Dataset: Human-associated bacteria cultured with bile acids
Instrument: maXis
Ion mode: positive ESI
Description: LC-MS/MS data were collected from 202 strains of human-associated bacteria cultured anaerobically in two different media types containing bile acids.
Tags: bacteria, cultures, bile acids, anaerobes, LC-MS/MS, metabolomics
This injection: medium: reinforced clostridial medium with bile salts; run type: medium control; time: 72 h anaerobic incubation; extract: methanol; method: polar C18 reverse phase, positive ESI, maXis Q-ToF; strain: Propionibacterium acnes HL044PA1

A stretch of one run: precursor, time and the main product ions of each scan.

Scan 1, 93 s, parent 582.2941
129.102 17.1, 171.076 26.8, 187.107 22.1, 244.122 22.5, 268.127 21.4, 293.124 16.7, 324.121 15.4, 414.230 20.8, 454.234 100.0, 455.237 34.9

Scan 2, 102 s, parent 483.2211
84.047 30.3, 129.102 29.3, 130.049 49.5, 136.076 30.1, 145.096 30.5, 148.061 33.9, 157.098 28.4, 235.093 53.9, 245.111 100.0, 426.146 30.8

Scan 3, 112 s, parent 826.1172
84.045 2.2, 188.071 34.0, 189.074 4.2, 205.099 17.5, 206.103 4.2, 240.132 2.7, 620.219 2.2, 622.029 100.0, 623.031 16.6, 679.288 2.2

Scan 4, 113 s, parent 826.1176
188.071 31.4, 189.074 5.8, 205.098 11.6, 206.098 1.3, 558.019 1.6, 621.952 1.1, 622.028 100.0, 623.034 16.1, 624.037 1.3, 747.026 1.0

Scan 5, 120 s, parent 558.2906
86.059 32.3, 130.050 30.9, 143.082 37.0, 147.077 33.0, 171.075 100.0, 188.106 27.4, 247.114 65.3, 284.165 39.4, 418.182 35.8, 430.231 49.5

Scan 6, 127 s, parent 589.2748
187.109 95.4, 202.081 45.0, 257.124 24.0, 285.121 100.0, 286.120 25.7, 303.131 81.7, 304.112 12.0, 357.177 17.5, 384.190 29.6, 402.197 11.4

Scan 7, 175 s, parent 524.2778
171.150 58.8, 172.154 9.0, 199.145 16.0, 245.114 5.2, 376.684 35.0, 377.183 7.2, 425.210 100.0, 425.713 47.3, 426.210 15.3, 508.237 9.5

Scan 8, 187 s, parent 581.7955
171.149 27.1, 396.712 19.2, 433.188 15.6, 455.272 14.3, 468.244 15.6, 482.725 25.0, 523.759 17.4, 532.259 45.8, 532.763 32.1, 581.796 100.0

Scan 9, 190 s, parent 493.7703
116.073 38.7, 136.076 100.0, 229.157 26.2, 235.145 25.5, 245.128 27.9, 252.133 29.3, 263.142 23.1, 268.165 32.4, 337.221 70.4, 365.220 35.3

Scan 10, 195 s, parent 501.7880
86.098 43.2, 136.076 48.4, 155.083 41.3, 185.164 37.9, 217.134 45.7, 229.155 100.0, 230.157 26.6, 245.128 32.2, 383.231 33.3, 399.201 23.9

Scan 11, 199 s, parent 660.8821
169.138 25.5, 197.129 25.6, 199.108 21.9, 227.104 53.5, 228.108 22.5, 229.123 22.9, 295.192 20.3, 296.199 52.6, 344.184 100.0, 583.323 29.2

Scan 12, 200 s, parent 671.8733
120.078 28.7, 169.134 29.2, 170.139 27.5, 197.129 100.0, 211.148 17.9, 296.195 92.0, 367.271 26.3, 395.277 31.8, 474.742 23.3, 671.870 30.8

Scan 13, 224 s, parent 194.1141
105.073 9.9, 107.048 65.6, 108.055 21.1, 121.075 9.2, 135.044 100.0, 136.048 19.8, 137.050 9.4, 140.073 13.3, 140.949 11.4, 176.107 10.9

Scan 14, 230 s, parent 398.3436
98.100 13.0, 107.967 12.2, 133.974 11.4, 163.111 20.2, 196.038 11.4, 208.076 11.4, 223.076 11.4, 242.127 13.0, 244.899 12.2, 398.342 100.0

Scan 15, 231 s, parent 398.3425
159.983 11.5, 227.056 8.6, 235.082 8.2, 276.135 7.8, 292.998 11.1, 300.862 7.8, 301.872 9.0, 311.944 7.8, 347.205 9.0, 398.343 100.0

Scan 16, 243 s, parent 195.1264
91.053 10.5, 93.032 9.4, 107.049 59.0, 124.110 12.3, 134.076 8.8, 134.991 11.1, 135.044 100.0, 136.049 16.7, 139.072 9.8, 158.929 9.2

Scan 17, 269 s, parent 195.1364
84.959 9.6, 98.063 9.8, 107.050 45.2, 109.058 9.6, 135.044 100.0, 136.047 9.4, 147.957 8.9, 165.021 10.5, 167.066 8.7, 186.003 8.9

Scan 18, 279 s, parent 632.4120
355.265 100.0, 356.267 29.1, 373.275 16.6, 374.276 6.2, 431.276 10.3, 447.244 15.6, 448.246 5.1, 465.254 27.3, 466.260 6.0, 483.265 5.2

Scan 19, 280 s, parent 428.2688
161.133 3.5, 199.149 4.8, 245.155 7.3, 247.169 2.9, 337.252 4.5, 355.264 100.0, 356.267 22.8, 357.269 4.9, 373.272 3.8, 411.222 4.6

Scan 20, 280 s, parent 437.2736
111.119 8.5, 145.100 15.8, 319.252 14.6, 355.266 100.0, 407.165 13.3, 409.190 39.9, 420.721 8.0, 425.205 11.7, 427.193 45.5, 434.286 52.7

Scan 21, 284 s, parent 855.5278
355.250 6.7, 431.281 7.4, 447.243 33.6, 448.246 9.5, 453.267 10.6, 465.255 72.5, 466.253 12.4, 483.307 5.7, 651.197 5.4, 855.528 100.0

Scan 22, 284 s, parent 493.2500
411.230 13.7, 429.231 22.4, 431.279 40.9, 447.240 99.0, 448.246 25.5, 456.260 12.5, 465.253 100.0, 466.254 47.2, 467.266 10.9, 483.259 21.0

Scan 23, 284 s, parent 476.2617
355.263 100.0, 356.269 30.9, 357.278 9.6, 419.229 8.9, 429.227 8.4, 431.291 22.4, 432.280 34.3, 447.236 30.0, 465.252 37.5, 466.255 28.8

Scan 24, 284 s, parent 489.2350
80.949 16.8, 429.224 23.5, 431.279 30.5, 432.272 11.2, 447.240 94.7, 448.246 14.2, 453.265 40.3, 465.250 100.0, 466.253 11.3, 467.250 11.0

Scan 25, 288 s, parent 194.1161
91.051 6.1, 93.067 3.2, 107.049 45.8, 107.961 5.1, 108.050 4.8, 120.046 5.9, 135.044 100.0, 136.049 11.2, 180.001 6.1, 194.119 3.6

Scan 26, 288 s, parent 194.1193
95.073 7.2, 105.047 6.2, 107.049 72.6, 107.145 8.0, 128.911 6.8, 135.046 100.0, 136.048 18.5, 160.044 7.6, 166.132 6.6, 194.118 8.9

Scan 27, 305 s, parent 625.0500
393.970 2.5, 413.977 2.4, 455.987 3.1, 475.994 3.4, 477.989 5.7, 540.007 12.5, 541.011 2.6, 558.016 5.7, 622.029 100.0, 623.032 17.1

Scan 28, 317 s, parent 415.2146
90.976 16.7, 119.086 100.0, 155.013 11.6, 171.125 11.8, 181.105 10.0, 224.940 10.0, 239.060 12.7, 353.216 14.0, 354.882 23.6, 413.310 10.4

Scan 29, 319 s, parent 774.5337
180.931 3.1, 226.952 6.1, 302.958 3.2, 416.935 3.1, 437.046 4.6, 437.194 100.0, 437.306 3.5, 438.201 13.6, 439.200 10.6, 644.338 3.4

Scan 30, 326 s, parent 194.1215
84.960 5.8, 85.087 7.8, 107.050 16.2, 108.051 5.5, 120.085 4.8, 121.028 6.2, 135.044 100.0, 136.046 4.6, 194.119 14.3

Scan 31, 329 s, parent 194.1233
74.975 6.3, 79.056 20.1, 84.957 6.3, 98.977 8.4, 105.069 10.5, 107.049 32.7, 108.045 6.5, 135.044 100.0, 146.995 6.0, 154.940 8.1

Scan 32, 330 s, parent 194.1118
79.054 5.9, 84.961 4.8, 85.942 4.2, 98.988 7.3, 107.049 56.2, 114.969 4.8, 132.955 4.6, 135.045 100.0, 136.046 8.7, 152.115 5.1

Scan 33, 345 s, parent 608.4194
339.266 6.1, 357.279 100.0, 358.284 26.2, 359.283 6.2, 403.269 6.4, 412.273 5.0, 431.249 17.9, 449.259 22.6, 450.262 7.5, 467.265 13.3

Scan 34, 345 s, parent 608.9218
339.267 7.8, 357.280 100.0, 358.281 28.5, 359.285 4.5, 431.247 16.8, 449.259 17.8, 450.265 9.8, 467.269 13.0, 468.272 4.5, 608.914 5.7

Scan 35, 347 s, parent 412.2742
135.118 6.6, 149.133 5.0, 161.134 7.0, 215.183 5.8, 261.185 8.1, 339.274 5.4, 357.280 100.0, 358.287 17.9, 359.286 7.5, 395.230 9.9

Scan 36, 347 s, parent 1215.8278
431.254 3.6, 437.265 18.1, 438.267 2.2, 449.260 2.7, 823.539 100.0, 824.542 54.4, 825.545 17.2, 826.543 4.6, 829.557 37.0, 830.565 10.9

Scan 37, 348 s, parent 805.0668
357.280 4.7, 415.283 100.0, 416.286 22.1, 417.289 2.5, 433.294 17.2, 434.296 4.1, 608.420 2.9, 608.922 1.9, 609.426 1.0

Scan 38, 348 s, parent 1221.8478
437.265 56.1, 438.269 14.9, 823.532 4.8, 824.544 14.9, 825.543 15.3, 826.548 3.7, 827.537 4.7, 829.555 100.0, 830.558 52.1, 831.562 14.5

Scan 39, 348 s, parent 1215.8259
431.255 3.9, 437.266 14.1, 823.540 100.0, 824.043 1.4, 824.543 44.2, 825.543 15.9, 826.547 3.7, 827.547 3.0, 829.556 36.8, 830.555 9.9

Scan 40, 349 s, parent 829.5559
415.284 11.8, 433.288 3.3, 437.193 28.4, 437.263 100.0, 438.198 7.6, 438.270 26.9, 455.276 2.7, 757.513 2.8, 825.548 3.0, 829.554 4.7

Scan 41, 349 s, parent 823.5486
431.257 38.6, 437.198 10.2, 437.265 57.3, 449.259 68.5, 450.264 13.6, 467.269 42.4, 468.274 14.2, 609.894 10.9, 627.897 25.0, 823.542 100.0

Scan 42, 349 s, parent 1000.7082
339.268 9.2, 357.280 100.0, 358.280 23.2, 412.273 12.3, 599.425 9.6, 608.421 58.0, 608.918 69.9, 609.427 19.7, 823.541 28.8, 824.542 18.0

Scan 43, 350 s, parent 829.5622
357.276 4.0, 415.283 8.0, 416.287 6.4, 437.195 29.2, 437.265 100.0, 438.266 37.8, 439.272 5.6, 455.277 3.6, 757.513 4.9, 829.562 6.0

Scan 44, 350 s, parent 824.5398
415.287 8.2, 431.252 8.8, 432.252 6.8, 437.195 14.5, 437.264 100.0, 438.263 6.8, 449.256 33.9, 450.262 9.7, 467.270 15.0, 824.544 29.7

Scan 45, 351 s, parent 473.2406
80.953 27.5, 395.230 41.0, 413.235 38.1, 415.284 100.0, 416.289 19.7, 431.242 51.6, 433.291 23.1, 437.268 28.2, 449.269 23.1, 467.267 55.3

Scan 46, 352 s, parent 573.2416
264.904 9.7, 298.903 8.8, 391.010 7.6, 414.236 8.4, 437.262 100.0, 437.495 9.1, 438.278 23.6, 439.272 17.1, 505.250 26.1, 507.278 10.9

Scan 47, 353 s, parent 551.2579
210.924 5.0, 222.864 5.2, 300.900 7.7, 416.280 6.2, 437.263 100.0, 438.268 18.7, 439.267 14.7, 477.234 5.2, 495.215 5.6, 505.256 14.9

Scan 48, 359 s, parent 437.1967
121.102 7.8, 128.945 8.1, 130.086 8.7, 159.123 11.4, 163.148 7.8, 199.046 9.3, 207.140 8.5, 240.954 9.1, 327.872 8.1, 437.196 100.0

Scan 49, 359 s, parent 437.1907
115.088 8.0, 128.956 13.7, 163.074 8.4, 174.052 8.6, 187.000 7.6, 232.920 8.6, 240.959 8.4, 284.894 9.6, 321.242 10.6, 437.195 100.0

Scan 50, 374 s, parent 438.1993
128.955 82.4, 172.037 28.3, 231.121 28.3, 255.066 39.7, 262.872 29.8, 302.926 32.8, 303.128 38.9, 340.323 100.0, 395.187 29.0, 438.193 77.1

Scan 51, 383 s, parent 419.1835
80.947 17.0, 101.062 14.6, 119.087 12.2, 142.089 11.7, 212.970 11.7, 226.957 13.0, 293.026 11.4, 360.334 11.1, 389.243 14.1, 419.182 100.0

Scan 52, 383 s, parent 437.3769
159.122 57.1, 176.968 53.6, 183.116 54.7, 232.924 53.6, 253.884 58.3, 367.297 100.0, 386.319 71.4, 402.340 96.4, 403.336 71.4, 421.365 56.0

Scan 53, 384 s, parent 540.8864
90.976 8.3, 142.127 6.8, 200.952 100.0, 204.108 7.7, 226.953 13.3, 256.262 7.2, 270.893 6.0, 275.894 6.0, 314.994 7.0, 360.875 7.8

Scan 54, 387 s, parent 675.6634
125.092 11.4, 128.954 24.6, 184.890 10.9, 200.953 100.0, 264.924 16.0, 335.128 14.4, 335.194 10.9, 336.932 23.7, 656.805 12.8, 673.447 25.3

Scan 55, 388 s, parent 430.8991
90.976 100.0, 158.963 29.2, 184.890 17.9, 226.952 51.9, 256.275 7.0, 311.294 8.7, 313.310 7.1, 414.175 7.1, 429.279 17.1, 429.315 30.8

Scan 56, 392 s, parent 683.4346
80.947 11.0, 128.955 8.5, 148.957 8.0, 158.966 7.6, 174.957 6.2, 190.941 7.1, 306.939 6.4, 575.306 8.7, 680.479 6.1, 683.433 100.0

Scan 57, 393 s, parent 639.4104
90.975 14.5, 141.054 6.1, 158.973 8.6, 171.068 6.1, 200.955 25.0, 232.909 7.2, 438.268 7.5, 505.131 7.1, 620.055 6.6, 639.410 100.0

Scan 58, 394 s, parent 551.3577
90.973 5.3, 154.065 5.7, 201.124 7.7, 268.305 6.6, 271.163 6.6, 277.911 8.4, 299.189 6.3, 312.287 5.6, 476.256 7.0, 551.357 100.0

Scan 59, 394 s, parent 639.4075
90.977 16.7, 132.985 7.2, 201.129 7.8, 226.948 9.6, 252.877 8.2, 302.861 7.0, 310.828 8.0, 602.322 8.2, 636.603 8.4, 639.407 100.0

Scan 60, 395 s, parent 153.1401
92.953 4.0, 96.080 4.2, 98.081 5.9, 107.060 3.0, 109.079 10.1, 111.094 3.2, 112.104 3.6, 125.110 7.7, 151.130 4.0, 153.140 100.0

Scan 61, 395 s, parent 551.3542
128.959 10.5, 137.055 10.3, 184.007 9.8, 235.142 8.7, 240.230 10.5, 276.985 9.6, 282.881 9.4, 489.249 7.9, 548.401 8.3, 551.360 100.0

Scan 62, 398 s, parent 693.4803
158.965 14.6, 216.917 11.6, 218.929 17.6, 226.950 24.9, 352.922 15.8, 360.319 27.1, 420.886 14.1, 425.141 12.8, 674.533 12.3, 693.478 100.0

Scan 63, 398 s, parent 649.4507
90.975 8.9, 174.954 10.6, 200.959 6.0, 242.941 5.4, 252.881 15.6, 264.927 7.4, 309.243 6.0, 378.914 5.0, 381.071 5.7, 649.447 100.0

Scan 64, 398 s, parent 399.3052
97.066 5.7, 109.103 9.0, 111.081 9.6, 128.954 12.2, 146.911 6.9, 151.059 8.2, 153.180 7.6, 247.200 6.1, 311.292 6.7, 399.310 100.0

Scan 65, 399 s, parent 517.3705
158.963 5.4, 174.959 11.5, 184.893 5.6, 191.932 5.8, 253.108 6.2, 258.982 9.0, 308.181 5.8, 370.194 5.4, 502.354 6.1, 517.370 100.0

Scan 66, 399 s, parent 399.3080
151.994 7.6, 161.134 7.4, 193.161 7.6, 248.111 10.7, 284.250 14.7, 311.292 7.8, 329.162 7.4, 379.149 6.9, 397.330 7.4, 399.307 100.0

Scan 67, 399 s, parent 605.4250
128.953 5.9, 158.962 10.3, 200.953 100.0, 226.950 10.7, 269.844 7.7, 310.925 6.3, 354.849 7.2, 392.231 7.3, 519.187 6.8, 605.423 49.0

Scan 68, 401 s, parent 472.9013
80.945 22.2, 128.955 35.7, 184.890 30.4, 195.096 19.9, 200.954 100.0, 212.239 26.9, 216.928 29.8, 224.888 25.2, 226.893 19.9, 365.256 21.6

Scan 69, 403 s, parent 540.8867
200.952 100.0, 226.879 15.3, 256.264 25.8, 257.264 9.4, 283.273 10.7, 284.289 10.3, 296.296 8.1, 311.290 12.5, 312.306 11.3, 338.922 7.2

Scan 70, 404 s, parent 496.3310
90.976 43.1, 153.054 5.7, 158.964 100.0, 226.880 6.6, 226.953 72.1, 244.852 9.2, 357.135 12.5, 359.155 6.2, 493.287 6.6, 496.333 23.5

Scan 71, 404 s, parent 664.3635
158.964 16.7, 168.922 17.0, 184.895 16.5, 226.951 19.3, 265.931 14.2, 327.102 16.0, 346.788 13.4, 546.283 13.7, 573.645 13.7, 664.368 100.0

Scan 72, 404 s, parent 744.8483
200.953 100.0, 226.952 14.9, 262.188 4.9, 264.925 6.7, 310.936 5.1, 336.848 6.7, 336.926 32.2, 404.918 7.6, 419.269 6.0, 677.533 5.0

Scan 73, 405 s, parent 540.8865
90.976 8.0, 158.964 10.1, 200.953 100.0, 201.954 8.0, 252.871 10.2, 256.264 19.6, 284.299 14.6, 311.299 23.3, 312.312 8.6, 407.240 49.0

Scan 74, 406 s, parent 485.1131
114.088 15.6, 158.965 38.7, 200.962 16.3, 228.207 15.6, 228.236 41.2, 250.136 14.2, 307.191 14.2, 437.262 37.0, 482.311 14.5, 485.108 100.0

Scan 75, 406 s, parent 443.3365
128.952 15.3, 155.967 6.2, 158.967 6.0, 167.059 8.9, 193.121 5.4, 284.855 8.3, 375.310 5.4, 395.369 5.3, 440.426 6.5, 443.333 100.0

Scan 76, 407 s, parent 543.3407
135.001 11.8, 200.953 100.0, 256.260 26.8, 285.301 11.5, 311.293 12.4, 407.239 81.1, 408.245 15.5, 476.297 24.0, 540.531 21.3, 543.345 58.2

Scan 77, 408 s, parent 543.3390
184.890 9.7, 200.953 100.0, 226.879 15.9, 256.268 22.0, 283.262 11.8, 311.294 24.8, 407.238 63.4, 540.528 15.9, 541.543 17.4, 543.344 34.7

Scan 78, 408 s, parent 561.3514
90.981 15.7, 158.962 21.4, 226.955 19.8, 357.149 34.2, 358.164 16.5, 502.374 14.9, 505.296 22.2, 559.387 14.6, 559.524 29.8, 561.358 100.0

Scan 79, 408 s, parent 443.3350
128.955 15.2, 135.079 5.7, 178.904 5.1, 285.012 7.3, 304.974 6.2, 367.124 8.0, 405.002 6.9, 424.175 8.9, 439.425 4.4, 443.333 100.0

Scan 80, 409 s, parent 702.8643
158.968 18.8, 226.952 100.0, 228.954 6.5, 292.868 7.1, 294.867 10.1, 294.931 7.3, 331.196 5.9, 362.928 13.4, 430.909 8.5, 430.958 5.2

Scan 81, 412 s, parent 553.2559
80.948 2.4, 216.923 2.2, 226.952 2.6, 420.194 3.4, 542.504 2.0, 550.630 18.0, 551.332 2.0, 551.372 2.5, 551.631 16.9, 553.256 100.0

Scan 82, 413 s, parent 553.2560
90.977 2.3, 158.964 4.8, 191.029 2.3, 210.961 2.3, 283.268 3.0, 419.187 7.9, 420.186 4.7, 550.630 29.5, 551.632 13.2, 553.256 100.0

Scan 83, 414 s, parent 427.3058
90.977 100.0, 156.991 6.0, 158.964 35.8, 167.108 5.7, 184.891 6.5, 226.953 12.4, 301.144 21.0, 311.312 7.0, 425.292 8.5, 427.303 70.3

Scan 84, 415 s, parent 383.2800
77.006 10.0, 94.028 9.0, 108.970 14.9, 123.045 11.3, 123.116 9.5, 179.969 13.4, 196.173 12.3, 250.176 12.3, 327.162 9.0, 383.276 100.0

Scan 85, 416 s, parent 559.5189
90.977 26.5, 158.965 11.1, 216.922 9.1, 222.906 8.1, 240.242 8.2, 276.323 8.4, 339.969 7.8, 357.148 25.1, 358.158 8.2, 559.519 100.0

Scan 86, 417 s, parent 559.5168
90.980 16.2, 158.965 12.7, 200.952 14.5, 216.927 7.0, 226.280 6.3, 226.948 15.8, 271.050 6.2, 357.152 7.0, 557.444 10.0, 559.519 100.0

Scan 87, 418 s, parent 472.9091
149.022 8.0, 158.964 8.4, 200.953 100.0, 201.958 17.2, 226.958 8.2, 335.268 11.3, 371.176 7.4, 383.190 8.2, 425.322 9.6, 471.322 54.9

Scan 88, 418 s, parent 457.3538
83.058 7.0, 131.086 5.8, 172.044 5.9, 184.890 29.2, 190.101 6.7, 252.875 22.7, 263.132 6.5, 415.281 5.9, 455.283 8.9, 457.352 100.0

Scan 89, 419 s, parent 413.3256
90.976 12.3, 107.049 7.7, 147.117 5.0, 155.071 7.8, 207.103 5.9, 210.049 7.2, 297.287 5.3, 371.169 6.1, 411.435 6.9, 413.323 100.0

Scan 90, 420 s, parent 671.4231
90.975 13.6, 128.954 32.2, 158.967 16.3, 200.953 56.4, 336.922 19.2, 360.215 44.8, 407.238 50.3, 604.393 32.0, 615.357 15.6, 671.421 100.0

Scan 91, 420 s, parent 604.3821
90.975 0.8, 200.954 9.3, 273.109 0.8, 474.240 1.2, 493.260 1.4, 546.309 1.3, 548.322 13.1, 549.327 4.6, 602.364 6.8, 604.382 100.0

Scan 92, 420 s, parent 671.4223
151.077 9.7, 200.952 26.7, 336.926 18.1, 360.214 54.3, 361.219 10.7, 407.237 74.0, 602.375 8.2, 604.379 50.1, 605.382 14.1, 671.425 100.0

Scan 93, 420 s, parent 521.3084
90.975 18.6, 182.155 10.2, 184.890 16.1, 252.875 27.3, 286.324 10.4, 299.075 10.8, 345.994 12.7, 453.274 11.2, 518.369 10.2, 521.312 100.0

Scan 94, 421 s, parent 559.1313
80.947 7.5, 90.977 12.9, 158.965 7.0, 184.891 6.0, 216.925 7.8, 217.083 5.5, 283.262 10.1, 286.996 8.2, 311.298 9.8, 559.132 100.0

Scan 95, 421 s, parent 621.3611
393.974 6.9, 455.994 10.0, 475.993 9.6, 477.991 7.7, 519.295 10.8, 521.299 8.2, 522.310 5.6, 540.005 38.3, 558.019 9.6, 621.361 100.0

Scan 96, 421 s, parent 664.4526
80.947 7.7, 83.061 100.0, 84.064 9.3, 90.976 9.0, 136.062 6.8, 158.967 16.0, 200.955 8.8, 226.953 16.7, 253.884 7.0, 336.922 8.6
